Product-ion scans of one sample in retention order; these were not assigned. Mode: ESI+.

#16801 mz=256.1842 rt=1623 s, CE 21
[256.184, 999],[194.010, 94]

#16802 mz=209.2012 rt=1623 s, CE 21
[209.201, 999],[149.023, 38],[167.034, 8]

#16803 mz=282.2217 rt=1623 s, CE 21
[282.222, 999],[178.821, 17],[111.874, 16],[93.105, 16],[88.023, 15],[89.900, 14],[134.018, 13]

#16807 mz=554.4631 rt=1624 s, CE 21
[554.463, 999],[89.060, 259],[537.434, 212],[133.086, 204],[327.202, 159],[122.013, 154],[285.271, 142],[74.941, 138],
[500.799, 137]

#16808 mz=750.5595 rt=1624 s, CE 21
[88.112, 999],[750.558, 419],[633.982, 102],[423.661, 99],[536.662, 98],[464.025, 96]

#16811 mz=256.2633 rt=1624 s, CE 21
[256.263, 999],[88.076, 8]

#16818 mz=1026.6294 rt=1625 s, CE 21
[1026.629, 999],[563.227, 367],[675.353, 337],[731.414, 335],[619.292, 205],[787.479, 113],[753.365, 80],[216.762, 72],
[289.350, 71],[135.125, 69]

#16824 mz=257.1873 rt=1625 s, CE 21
[257.188, 999],[203.085, 143],[88.076, 79]

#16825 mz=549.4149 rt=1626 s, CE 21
[549.417, 999],[89.060, 377],[133.086, 233],[541.405, 228],[226.893, 205],[156.041, 203],[76.109, 175]

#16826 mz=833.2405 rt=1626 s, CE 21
[833.240, 999],[355.071, 236],[356.072, 195],[202.089, 106],[158.964, 104],[696.849, 85],[299.061, 82],[719.424, 79],
[239.095, 70],[90.885, 70],[301.962, 68],[272.849, 64],[113.905, 63],[615.635, 59],[90.001, 56],[88.111, 53]

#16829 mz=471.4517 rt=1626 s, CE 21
[102.128, 999],[88.112, 837],[239.776, 547],[73.940, 516],[462.761, 510],[335.758, 485]

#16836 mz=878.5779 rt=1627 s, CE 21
[878.578, 999],[527.299, 616],[415.176, 559],[471.238, 446],[563.228, 210],[731.414, 169],[581.238, 167],[675.352, 165],
[619.289, 165],[583.363, 160],[637.300, 108],[749.430, 107],[462.195, 74],[234.043, 69],[638.927, 69],[431.676, 67],
[255.997, 66],[131.058, 63]

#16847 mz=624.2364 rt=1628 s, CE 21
[624.234, 999],[239.095, 476],[65.993, 423],[232.071, 387],[295.104, 368],[158.964, 350],[341.190, 329],[543.010, 324],
[221.226, 316]

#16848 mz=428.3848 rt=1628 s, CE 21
[359.028, 999],[260.181, 408],[428.379, 406],[84.888, 383],[97.131, 379]

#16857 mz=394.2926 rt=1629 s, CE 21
[149.023, 999],[209.117, 782],[151.028, 775],[71.086, 687],[51.988, 537],[298.119, 535],[244.861, 525],[74.954, 522],
[249.102, 512],[83.014, 509],[101.873, 459]

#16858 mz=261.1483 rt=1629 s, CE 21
[261.147, 999],[149.024, 619]

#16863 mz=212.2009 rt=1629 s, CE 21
[212.201, 999],[140.143, 170],[152.144, 47],[112.112, 41],[154.159, 36],[72.081, 29],[86.097, 27],[170.154, 26],
[70.065, 17],[126.128, 12],[59.985, 10]

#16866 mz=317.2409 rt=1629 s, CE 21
[102.128, 999],[285.298, 320],[155.132, 170],[282.081, 164]

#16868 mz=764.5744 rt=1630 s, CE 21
[102.128, 999],[764.577, 414],[203.085, 357],[158.964, 131],[202.066, 98],[143.949, 75],[633.578, 74],[515.745, 68]

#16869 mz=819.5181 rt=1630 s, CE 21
[98.858, 999],[476.388, 983],[289.760, 971],[595.951, 946],[543.007, 898],[500.053, 889],[165.152, 858],[518.946, 812],
[133.084, 805]

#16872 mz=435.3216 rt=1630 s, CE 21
[435.327, 999],[195.106, 878],[319.866, 842],[329.960, 810],[310.792, 736],[160.996, 679],[394.923, 677],[164.181, 672]

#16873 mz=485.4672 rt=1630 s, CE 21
[102.128, 999],[485.468, 279],[429.289, 159],[88.112, 131],[363.240, 122]

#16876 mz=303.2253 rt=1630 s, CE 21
[102.128, 999],[248.827, 174],[165.001, 172],[137.821, 170],[245.273, 163],[139.181, 163],[193.171, 160],[282.158, 157],
[262.924, 156],[237.134, 152],[67.085, 148]

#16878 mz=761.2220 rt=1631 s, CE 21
[184.073, 999],[761.221, 779],[185.077, 82],[300.062, 74],[428.169, 73],[80.948, 66],[128.156, 66],[119.921, 65],
[707.321, 62],[455.930, 61]

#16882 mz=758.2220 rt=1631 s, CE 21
[758.221, 999],[299.062, 288],[359.029, 149],[281.051, 144],[503.106, 136],[415.037, 128],[429.088, 121],[355.070, 109],
[341.019, 94],[184.073, 86],[239.095, 79],[149.045, 52],[225.043, 46],[717.154, 36],[221.084, 35],[541.541, 32],
[293.887, 30],[731.839, 30],[344.975, 30],[528.465, 29],[167.055, 25],[255.232, 25],[86.109, 25]

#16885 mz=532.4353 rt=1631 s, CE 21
[142.123, 999],[182.108, 411],[316.319, 395],[518.450, 390],[489.028, 370],[330.220, 355]

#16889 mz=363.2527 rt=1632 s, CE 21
[158.964, 999],[149.023, 360],[226.952, 182],[262.247, 75],[226.234, 75],[173.933, 72],[153.055, 71]

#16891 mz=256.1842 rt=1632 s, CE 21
[256.184, 999],[194.009, 76]

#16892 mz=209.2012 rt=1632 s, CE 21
[209.201, 999],[149.023, 57],[167.034, 10]

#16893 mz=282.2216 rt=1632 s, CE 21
[282.222, 999],[203.086, 69],[167.968, 14],[218.023, 13],[195.798, 13],[230.940, 12],[81.890, 12],[255.251, 12]

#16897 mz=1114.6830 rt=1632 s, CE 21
[1114.685, 999],[237.112, 667],[293.175, 636],[819.467, 240],[1097.656, 200],[325.382, 134],[787.475, 129],[450.937, 122],
[731.415, 119],[270.030, 108],[498.532, 102]

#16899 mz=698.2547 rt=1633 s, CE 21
[698.254, 999],[295.103, 720],[221.085, 656],[369.122, 607],[239.094, 542],[414.271, 465],[281.049, 357],[225.043, 353],
[691.290, 308],[238.958, 307],[490.327, 294],[539.863, 288],[188.155, 279],[81.065, 243]

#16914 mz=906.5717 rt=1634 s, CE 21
[906.572, 999],[443.170, 605],[609.233, 282],[591.221, 153],[555.295, 138],[563.228, 128],[499.232, 103],[219.174, 66],
[295.118, 54],[703.349, 44],[429.088, 41],[647.284, 37],[443.208, 37],[665.293, 28],[355.070, 28],[815.477, 27],
[721.348, 24],[221.085, 24],[619.291, 24],[879.313, 24],[344.118, 23]

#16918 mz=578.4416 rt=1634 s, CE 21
[158.964, 999],[144.176, 606],[407.066, 574],[196.032, 544],[82.018, 540]

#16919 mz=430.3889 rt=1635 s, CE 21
[158.964, 999],[430.389, 297],[60.081, 220],[64.977, 133],[243.894, 91],[157.877, 73],[194.144, 70],[294.876, 65],
[243.909, 62],[55.025, 61],[376.072, 59]

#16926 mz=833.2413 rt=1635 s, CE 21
[833.241, 999],[355.070, 300],[356.071, 260],[158.964, 159],[202.066, 122],[221.084, 75],[317.794, 72],[226.245, 70],
[127.065, 63]

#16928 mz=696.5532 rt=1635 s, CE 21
[203.085, 999],[413.267, 980],[158.964, 431],[424.896, 317],[560.871, 281],[657.287, 210],[460.001, 204],[514.958, 190],
[347.800, 185],[527.030, 181],[110.846, 166]

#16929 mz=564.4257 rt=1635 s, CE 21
[275.827, 999],[469.399, 942],[183.160, 940],[522.505, 812]

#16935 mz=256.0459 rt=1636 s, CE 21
[256.046, 999],[194.009, 538],[88.076, 103]

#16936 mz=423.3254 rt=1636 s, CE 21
[423.326, 999],[255.104, 51],[242.163, 43],[101.895, 40],[103.859, 39]

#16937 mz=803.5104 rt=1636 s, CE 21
[413.266, 999],[301.141, 39],[414.269, 21]

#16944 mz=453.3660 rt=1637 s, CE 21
[203.085, 999],[60.081, 500],[258.082, 167],[363.414, 166],[344.156, 160],[56.000, 154]

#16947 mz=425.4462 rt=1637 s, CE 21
[158.964, 999],[116.980, 137],[64.978, 136],[206.035, 136],[396.788, 130],[144.093, 121],[157.871, 111],[76.012, 103]

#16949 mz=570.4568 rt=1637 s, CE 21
[570.458, 999],[89.060, 489],[133.086, 304],[72.102, 277],[65.009, 265],[150.939, 250],[102.128, 249],[111.116, 249],
[453.434, 243],[89.919, 238]

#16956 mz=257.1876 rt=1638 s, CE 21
[257.188, 999],[195.012, 31],[159.983, 19],[79.870, 18]

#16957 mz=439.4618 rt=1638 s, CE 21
[87.878, 999],[389.381, 997],[102.128, 974],[139.904, 951],[80.053, 912],[319.059, 870],[148.860, 854]

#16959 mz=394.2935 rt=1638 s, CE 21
[394.299, 999],[149.024, 994],[150.027, 876],[71.086, 543],[151.029, 516],[209.117, 501],[99.134, 370],[330.286, 342],
[111.130, 316],[152.030, 307]

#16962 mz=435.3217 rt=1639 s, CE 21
[435.325, 999],[175.151, 557],[293.088, 535],[50.075, 506],[51.979, 486],[56.061, 480],[235.761, 477],[364.098, 454],
[211.831, 446],[66.056, 423]

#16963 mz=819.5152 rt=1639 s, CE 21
[429.241, 999],[304.566, 348],[116.324, 328],[125.437, 328],[336.512, 324],[254.867, 318]

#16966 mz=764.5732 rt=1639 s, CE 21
[102.128, 999],[764.573, 313],[492.879, 83],[579.531, 73],[234.070, 70],[413.265, 69],[378.984, 64],[100.115, 63],
[297.940, 63],[428.442, 59]

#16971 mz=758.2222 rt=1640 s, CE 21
[758.221, 999],[299.061, 290],[359.028, 144],[355.069, 137],[429.088, 120],[503.105, 114],[281.051, 110],[415.036, 107],
[239.095, 88],[225.043, 77],[184.073, 71],[341.018, 53],[167.055, 52],[221.084, 45],[149.045, 40],[489.001, 27],
[344.973, 27],[138.020, 26],[91.057, 25],[674.095, 25],[374.920, 24],[373.039, 24],[128.996, 23]

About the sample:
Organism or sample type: Homo sapiens; human cytomegalovirus
Mass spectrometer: Thermo Orbitrap Exploris 240
Study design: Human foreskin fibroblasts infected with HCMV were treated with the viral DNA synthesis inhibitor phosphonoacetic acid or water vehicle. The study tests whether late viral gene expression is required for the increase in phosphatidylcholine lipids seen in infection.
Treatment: HCMV infection with vehicle (water)
Time: 72 hours post infection
Material: cultured primary fibroblast cells
Strain: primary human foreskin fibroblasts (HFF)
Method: positive mode, reversed phase C18
Title: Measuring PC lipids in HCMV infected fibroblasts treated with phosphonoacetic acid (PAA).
